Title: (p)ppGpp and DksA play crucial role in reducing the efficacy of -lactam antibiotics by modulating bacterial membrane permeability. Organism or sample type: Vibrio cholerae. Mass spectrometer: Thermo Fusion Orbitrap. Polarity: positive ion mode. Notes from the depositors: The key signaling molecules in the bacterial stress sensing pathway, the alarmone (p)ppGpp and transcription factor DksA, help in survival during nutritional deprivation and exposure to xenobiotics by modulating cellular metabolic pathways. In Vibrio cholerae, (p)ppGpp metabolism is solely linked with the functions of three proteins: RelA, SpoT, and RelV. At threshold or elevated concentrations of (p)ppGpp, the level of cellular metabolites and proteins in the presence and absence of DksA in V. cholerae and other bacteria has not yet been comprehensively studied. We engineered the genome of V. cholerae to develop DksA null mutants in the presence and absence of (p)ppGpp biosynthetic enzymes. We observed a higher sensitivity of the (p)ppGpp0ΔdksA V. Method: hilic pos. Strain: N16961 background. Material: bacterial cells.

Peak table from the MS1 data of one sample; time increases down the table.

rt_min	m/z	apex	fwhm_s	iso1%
4.57	292.9937	1.2e4	7	-
4.57	541.8067	1.2e4	14	-
4.57	495.6008	1.0e4	48	-
4.57	247.2169	1.0e4	7	-
4.57	107.0492	7.8e3	16	-
4.57	470.0058	7.6e3	12	-
4.57	330.2025	5.9e3	25	-
4.60	208.0137	5.9e4	19	-
4.60	180.1019	4.2e4	21	15
4.60	335.9831	3.0e4	18	-
4.60	290.1710	2.4e4	12	-
4.60	391.9443	2.1e4	18	-
4.60	557.7807	1.5e4	18	-
4.60	320.0089	1.5e4	16	-
4.60	378.1020	1.3e4	18	-
4.60	633.7108	9.2e3	12	-
4.60	465.1693	9.1e3	9	-
4.60	132.1205	8.3e3	14	-
4.60	366.9262	8.0e3	7	-
4.60	281.9463	7.6e3	9	-
4.60	629.7160	6.6e3	12	-
4.60	451.9003	6.2e3	11	-
4.60	258.0375	6.2e3	12	-
4.63	244.0792	9.3e4	16	8
4.63	342.0867	7.1e4	12	14
4.63	222.0972	6.7e4	18	-
4.63	333.9857	6.3e4	18	-
4.63	136.1121	5.1e4	12	-
4.63	407.9183	4.4e4	18	11
4.63	103.0543	3.8e4	23	-
4.63	219.1339	3.7e4	19	-
4.63	318.0118	3.4e4	18	-
4.63	186.0761	2.4e4	18	-
4.63	465.8768	1.9e4	18	-
4.63	364.0654	1.9e4	19	-
4.63	149.0597	1.8e4	25	-
4.63	138.0550	1.8e4	21	-
4.63	393.9415	1.7e4	18	-
4.63	485.8455	1.6e4	16	-
4.63	721.5067	1.5e4	25	51
4.63	246.1449	1.3e4	16	-
4.63	326.1096	1.3e4	27	-
4.63	133.0990	1.2e4	19	-
4.63	411.9132	1.2e4	18	-
4.63	559.7781	1.1e4	14	-
4.63	175.0713	1.1e4	18	-
4.63	347.1237	1.0e4	9	-
4.63	617.7368	1.0e4	16	-
4.63	631.7131	9.8e3	16	-
4.63	328.1270	9.1e3	7	-
4.63	172.8514	7.9e3	50	-
4.63	130.0863	7.0e3	28	-
4.63	362.9739	6.6e3	67	-
4.63	230.2479	6.4e3	14	-
4.63	611.1845	6.3e3	9	-
4.63	144.0808	6.2e3	14	-
4.63	635.7080	6.1e3	12	-
4.63	701.4094	6.1e3	20	-
4.63	108.0809	5.8e3	27	-
4.66	314.0637	2.1e4	9	-
4.66	276.1078	2.0e4	11	-
4.66	243.0603	1.7e4	16	-
4.66	247.0939	1.3e4	62	-
4.66	219.0764	1.1e4	16	-
4.66	281.0090	1.0e4	14	-
4.66	738.5283	1.0e4	55	-
4.66	144.9822	9.2e3	23	-
4.66	469.8716	8.7e3	14	-
4.66	381.2174	8.4e3	62	-
4.66	414.2153	7.9e3	25	-
4.66	145.0760	6.7e3	19	-
4.66	115.0503	6.3e3	18	-
4.66	293.1748	6.0e3	44	-
4.69	188.0706	8.9e4	18	11
4.69	194.9457	5.4e4	9	-
4.69	360.9947	3.6e4	9	-
4.69	232.9016	2.9e4	7	-
4.69	306.8341	2.6e4	7	-
4.69	268.8783	2.3e4	7	-
4.69	157.0761	2.2e4	21	-
4.69	216.9276	2.1e4	7	-
4.69	290.8603	1.8e4	7	-
4.69	192.0397	1.7e4	19	-
4.69	374.2286	1.5e4	9	-
4.69	125.1074	1.2e4	12	-
4.69	218.0924	1.1e4	18	-
4.69	210.0118	1.0e4	23	-
4.69	299.0541	9.3e3	59	-
4.69	839.2886	9.3e3	39	-
4.69	146.0601	9.3e3	21	-
4.69	361.1396	8.1e3	7	-
4.69	425.2760	6.5e3	28	-
4.72	159.0917	1.0e5	18	10
4.72	545.8498	2.8e4	9	-
4.72	529.8759	2.4e4	9	-
4.72	543.8526	1.8e4	11	-
4.72	547.8473	1.4e4	7	-
4.72	581.1005	1.1e4	5	-
4.72	558.3135	1.1e4	14	-
4.72	307.0649	1.1e4	7	-
4.72	304.2999	1.0e4	44	-
4.72	132.0828	8.2e3	16	-
4.72	431.2497	7.1e3	11	-
4.72	278.1169	6.8e3	7	-
4.75	153.0407	7.8e4	18	-
4.75	380.0135	5.7e4	23	12
4.75	144.0656	5.7e4	12	-
4.75	397.9849	5.6e4	23	-
4.75	396.9909	1.5e4	23	-
4.75	423.0065	1.5e4	25	-
4.75	232.0041	1.2e4	9	-
4.75	84.0445	7.3e3	27	-
4.75	407.0326	7.3e3	9	-
4.78	753.0117	5.1e4	21	25
4.78	158.0839	3.0e4	11	-
4.78	130.0652	2.2e4	11	-
4.78	338.0500	2.0e4	19	-
4.78	362.0088	1.9e4	23	-
4.78	682.0795	1.3e4	16	-
4.78	360.2131	1.3e4	11	-
4.78	756.0123	1.2e4	18	-
4.78	810.9702	1.1e4	18	-
4.78	289.1254	9.4e3	16	-
4.78	269.0994	9.2e3	82	-
4.78	332.1202	8.7e3	12	-
4.78	886.8999	8.3e3	18	-
4.78	507.8759	7.8e3	7	-
4.78	314.1100	6.9e3	16	-
4.78	310.0550	6.3e3	14	-
4.78	328.0629	6.2e3	18	-
4.81	627.1285	5.9e4	18	24
4.81	320.0393	4.5e4	18	-
4.81	315.1048	3.5e4	18	-
4.81	737.0377	3.1e4	18	-
4.81	888.2383	2.6e4	14	32
4.81	663.1051	2.5e4	18	-
4.81	286.0781	1.8e4	16	-
4.81	964.1684	1.6e4	14	-
4.81	331.0999	1.4e4	18	-
4.81	151.0489	1.4e4	18	-
4.81	116.0529	1.3e4	98	-
4.81	334.1761	1.2e4	25	-
4.81	706.0980	1.1e4	14	-
4.81	283.8203	1.0e4	12	-
4.81	245.0882	9.4e3	16	-
4.81	603.1307	8.7e3	12	-
4.81	154.0610	7.9e3	12	-
4.84	282.0834	7.2e4	18	-
4.84	183.0625	4.3e4	18	-
4.84	288.0938	3.4e4	18	-
4.84	962.1710	3.2e4	14	-
4.84	316.0888	2.6e4	18	-
4.84	298.0781	2.5e4	16	-
4.84	313.0893	1.7e4	16	-
4.84	946.1970	1.5e4	14	-
4.84	182.1176	1.4e4	28	-
4.84	757.0062	1.4e4	18	-
4.84	314.0732	1.2e4	16	-
4.84	598.1965	1.0e4	11	-
4.84	304.0888	9.0e3	14	-
4.84	329.0839	8.7e3	14	-
4.84	325.0503	7.3e3	12	-
4.84	266.0935	7.0e3	12	-
4.84	345.0400	7.0e3	14	-
4.84	681.0585	7.0e3	14	-
4.87	184.0466	3.4e4	18	-
4.87	850.2824	2.9e4	12	41
4.87	565.1751	2.6e4	14	-
4.87	156.0517	2.3e4	18	-
4.87	135.0302	2.3e4	16	-
4.87	302.1499	1.2e4	18	-
4.87	358.0994	1.1e4	16	-
4.87	583.1854	1.1e4	11	-
4.87	665.1021	9.3e3	16	-
4.87	102.0663	7.9e3	14	-
4.87	328.1365	7.3e3	14	-
4.87	780.0305	6.5e3	16	-
4.89	283.0913	8.7e4	16	-
4.89	300.0939	8.3e4	18	12
4.89	153.0538	6.0e4	16	-
4.89	282.0674	4.5e4	18	13
4.89	272.0991	4.0e4	20	13
4.89	325.0564	2.9e4	21	-
4.89	566.1829	2.3e4	14	-
4.89	282.8302	2.0e4	11	-
4.89	285.3751	2.0e4	9	-
4.89	645.1001	1.9e4	18	-
4.89	284.1585	1.8e4	16	-
4.89	284.0551	1.7e4	12	-
4.89	245.1085	1.2e4	16	-
4.89	281.0996	1.1e4	16	-
4.89	284.3793	1.1e4	12	-
4.89	270.0832	1.1e4	14	-
4.89	113.0459	1.1e4	20	-
4.89	284.1439	1.0e4	12	-
4.89	334.0994	1.0e4	18	-
4.89	337.0657	9.0e3	16	-
4.89	621.1416	8.0e3	12	-
4.89	168.0517	8.0e3	11	-
4.89	98.0601	6.9e3	110	-
4.89	872.2640	6.1e3	11	-
4.89	683.0743	6.0e3	12	-
4.93	227.0429	7.8e4	9	-
4.93	323.0521	6.4e4	21	-
4.93	175.0900	3.1e4	7	-
4.93	324.0591	3.0e4	21	-
4.93	299.1100	2.0e4	16	-
4.93	189.0870	1.9e4	7	-
4.93	963.1741	1.3e4	14	-
4.93	202.1438	1.0e4	28	-
4.93	382.0670	1.0e4	14	-
4.93	283.0868	1.0e4	14	-
4.93	343.1481	9.8e3	14	-
4.93	110.0350	9.1e3	12	-
4.93	146.1652	6.7e3	14	-
4.95	184.1332	6.9e4	7	-
4.95	755.0088	4.3e4	21	-
4.95	344.0369	3.9e4	23	-
4.95	204.0867	3.7e4	16	-
4.95	739.0348	2.2e4	20	28
4.95	826.9441	1.9e4	18	-
4.95	361.0140	1.4e4	21	-
4.95	812.9675	1.4e4	18	-
4.95	321.0471	1.3e4	16	-
4.95	245.1112	9.2e3	12	-
4.95	177.0871	7.4e3	14	-
4.95	81.5207	5.9e3	23	-
4.98	203.1391	3.8e4	7	-
4.98	382.0107	2.2e4	25	-
4.98	828.9416	1.9e4	20	-
4.98	830.9391	1.2e4	18	-
4.98	419.9668	1.2e4	18	-
4.98	277.0620	1.0e4	9	-
4.98	902.8740	9.3e3	18	-
4.98	399.9828	6.4e3	21	-
5.01	433.9434	7.3e4	13	12
5.01	314.2075	3.4e4	9	-
5.01	545.8498	3.1e4	13	-
5.01	543.8527	2.9e4	13	-
5.01	529.8757	2.2e4	16	-
5.01	417.9693	2.2e4	16	-
5.01	527.8787	2.2e4	12	-
5.01	239.1061	2.0e4	11	-
5.01	547.8470	1.9e4	11	-
5.01	460.9623	1.8e4	11	-
5.01	619.7825	1.6e4	18	-
5.01	603.8085	1.4e4	14	-
5.01	453.9461	1.3e4	25	-
5.01	621.7798	1.1e4	13	-
5.01	232.9016	1.1e4	14	-
5.01	455.9433	1.1e4	18	-
5.01	507.8761	1.0e4	16	-
5.01	531.8734	1.0e4	14	-
5.01	502.2874	7.2e3	9	-
5.01	268.8783	7.1e3	7	-
5.01	240.1706	6.2e3	14	-
5.04	166.1227	6.9e4	5	-
5.04	374.2286	2.2e4	9	-
5.04	333.9857	1.9e4	11	-
5.04	276.1555	1.6e4	9	-
5.04	86.0602	1.6e4	11	-
5.04	104.0707	1.6e4	13	-
5.04	146.1176	1.3e4	11	-
5.04	318.0118	1.2e4	13	-
5.04	335.9828	1.1e4	7	-
5.04	693.7150	1.1e4	14	-
5.04	409.9156	1.1e4	7	-
5.04	677.7413	1.1e4	14	-
5.04	617.7855	1.1e4	11	-
5.04	605.8059	9.6e3	11	-
5.04	601.8116	9.5e3	13	-
5.04	509.8733	9.1e3	16	-
5.04	679.7387	8.7e3	13	-
5.04	330.2025	6.8e3	16	-
5.04	537.1659	6.2e3	16	-
5.07	167.0815	2.0e4	9	-
5.07	407.9182	1.3e4	7	-
5.07	122.0965	1.3e4	13	-
5.07	213.8472	1.2e4	53	-
5.07	695.7124	9.4e3	7	-
5.07	192.1747	8.6e3	87	-
5.07	134.0635	7.5e3	71	-
5.07	604.4680	7.2e3	18	-
5.10	115.0867	6.8e4	7	-
5.10	100.1122	3.1e4	9	-
5.10	170.8544	1.3e4	34	-
5.10	238.1725	1.2e4	7	-
5.10	840.6406	8.3e3	18	-
5.10	331.1977	7.5e3	27	-
5.10	70.0653	7.1e3	46	-
5.10	263.2492	6.2e3	16	-
5.10	137.0652	6.1e3	29	-
5.10	108.0809	6.0e3	7	-
5.13	167.1179	5.3e4	9	-
5.13	469.9201	2.0e4	19	-
5.13	471.9174	2.0e4	18	-
5.13	191.1040	8.2e3	34	-
5.13	338.1477	7.9e3	30	-
5.13	266.7531	7.3e3	16	-
5.13	473.9149	6.9e3	14	-
5.13	226.1802	6.7e3	48	-
5.13	115.0503	6.2e3	55	-
5.16	300.1918	6.5e4	27	15
5.16	159.1128	6.3e4	9	-
5.16	144.1020	4.6e4	12	-
5.16	479.1873	4.3e4	9	-
5.16	141.1023	3.6e4	9	-
5.16	198.0873	3.5e4	9	-
5.16	472.3495	2.6e4	9	-
5.16	342.0868	2.6e4	9	-
5.16	188.8252	2.1e4	39	-
5.16	134.1176	1.4e4	11	-
5.16	361.2083	1.3e4	12	-
5.16	298.7258	1.0e4	18	-
5.16	166.1074	8.7e3	9	-
5.16	815.7168	6.6e3	18	-
5.16	796.7849	6.4e3	9	-
5.19	260.1606	5.4e4	12	15
5.19	264.7554	3.0e4	34	-
5.19	517.1433	1.6e4	9	-
5.19	254.9304	1.3e4	12	-
5.19	817.7141	9.8e3	18	-
5.19	636.4156	7.3e3	11	-
5.19	495.6008	7.1e3	16	-
5.19	276.9124	7.0e3	9	-
5.22	113.1074	5.8e4	18	-
5.22	156.0422	4.9e4	11	-
5.22	176.1394	4.4e4	12	-
5.22	246.7840	3.5e4	34	-
5.22	481.4000	3.3e4	7	34
5.22	117.1387	2.4e4	128	-
5.22	248.7813	1.6e4	21	-
5.22	298.1164	1.6e4	12	-
5.22	380.6726	1.2e4	23	-
5.22	292.8864	1.2e4	12	-
5.22	251.2046	1.1e4	235	-
5.22	394.1974	1.0e4	11	-
5.22	102.0340	1.0e4	29	-
5.22	152.0706	8.4e3	14	-
5.22	187.1264	7.5e3	39	-
5.25	148.0427	9.6e4	14	-
5.25	114.8939	5.8e4	55	-
5.25	104.0530	4.5e4	12	-
5.25	396.6466	3.1e4	34	-
5.25	486.5531	2.5e4	21	-
5.25	225.9701	2.1e4	12	-
5.25	139.9147	1.9e4	59	-
5.25	454.6050	1.8e4	25	-
5.25	414.6181	1.8e4	20	-
5.25	340.6855	1.7e4	32	-
5.25	452.6077	1.6e4	21	-
5.25	466.5845	1.5e4	21	-
5.25	528.5377	1.4e4	20	-
5.25	558.4884	1.3e4	20	-
5.25	562.4832	1.3e4	23	-
5.25	363.7097	1.3e4	32	-
5.25	620.4416	1.2e4	23	-
5.25	233.1496	1.2e4	7	-
5.25	361.7124	1.1e4	29	-
5.25	526.5405	1.0e4	18	-
5.25	171.1128	9.8e3	9	-
5.25	616.4474	9.6e3	16	-
5.25	437.6423	9.5e3	14	-
5.25	634.4182	9.3e3	16	-
5.25	306.7400	8.8e3	14	-
5.25	474.5741	8.6e3	18	-
5.25	151.0578	8.0e3	7	-
5.25	345.7385	8.0e3	52	-
5.25	172.8514	7.7e3	20	-
5.25	419.6711	7.6e3	11	-
5.25	242.7948	7.6e3	12	-
5.25	530.5351	7.5e3	16	-
5.25	423.6657	6.7e3	11	-
5.25	497.5982	6.6e3	12	-
5.25	452.3219	6.6e3	23	-
5.25	89.0598	6.4e3	9	-
5.25	271.8059	6.1e3	16	-
5.25	300.7231	6.0e3	11	-
5.28	262.7580	7.3e4	34	-
5.28	336.6907	6.6e4	34	-
5.28	260.7609	6.6e4	34	-
5.28	320.7167	5.0e4	34	-
5.28	334.6934	4.6e4	21	-
5.28	338.6881	4.4e4	23	-
5.28	394.6493	3.8e4	21	-
5.28	470.5791	3.5e4	21	-
5.28	244.7869	3.5e4	36	-
5.28	410.6233	3.4e4	21	-
5.28	412.6206	3.2e4	21	-
5.28	468.5818	3.2e4	21	-
5.28	186.8283	3.1e4	53	-
5.28	318.7196	3.1e4	34	-
5.28	886.5245	2.9e4	7	49
5.28	322.7140	2.9e4	34	-
5.28	484.5558	2.5e4	21	-
5.28	299.9027	2.2e4	11	-
5.28	472.5766	2.0e4	21	-
5.28	544.5117	1.9e4	21	-
5.28	408.6260	1.9e4	21	-
5.28	392.6520	1.9e4	21	-
